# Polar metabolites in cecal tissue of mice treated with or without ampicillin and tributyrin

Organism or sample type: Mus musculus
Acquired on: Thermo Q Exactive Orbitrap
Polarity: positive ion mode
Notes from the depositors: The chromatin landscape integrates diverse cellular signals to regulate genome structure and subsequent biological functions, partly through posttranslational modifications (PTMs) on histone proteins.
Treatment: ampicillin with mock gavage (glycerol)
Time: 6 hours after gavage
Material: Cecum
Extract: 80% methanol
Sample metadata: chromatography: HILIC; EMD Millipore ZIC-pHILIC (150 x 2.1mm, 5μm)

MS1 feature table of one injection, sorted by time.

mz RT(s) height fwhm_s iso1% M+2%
204.028 532 1.1e5 8 - -
122.081 532 7.4e4 47 - -
60.044 534 3.4e5 127 - -
58.064 534 2.4e5 17 - -
144.066 534 1.7e5 51 - -
182.081 534 1.6e5 17 - -
245.113 534 1.3e5 17 - -
100.039 534 9.2e4 47 - -
295.115 534 7.2e4 13 - -
501.208 534 1.7e5 21 24 -
127.073 536 7.4e5 19 - -
88.112 536 3.1e5 116 - -
315.158 536 1.1e5 25 - -
196.080 536 9.3e4 42 - -
272.113 536 8.9e4 8 - -
434.196 536 8.8e4 15 - -
142.050 536 8.1e4 10 - -
138.034 538 5.8e5 19 - -
159.113 538 4.6e5 17 - -
88.021 538 3.9e5 11 - -
146.980 538 2.2e5 51 - -
143.154 538 2.1e5 74 - -
246.109 538 1.9e5 13 - -
187.108 538 1.1e5 15 - -
91.025 538 1.1e5 10 - -
204.217 538 1.1e5 13 - -
126.055 538 9.5e4 47 - -
87.055 538 7.4e4 40 - -
297.144 540 3.5e5 23 - -
250.051 540 3.0e5 42 - -
136.023 540 1.8e5 15 - -
244.111 540 1.8e5 13 - -
349.143 540 1.6e5 10 - -
162.112 542 4.4e5 15 - -
162.076 542 2.9e5 29 - -
134.117 542 2.3e5 17 - -
152.071 542 2.1e5 17 - -
279.134 542 1.7e5 34 - -
135.030 542 1.3e5 13 - -
478.240 542 1.3e5 23 27 -
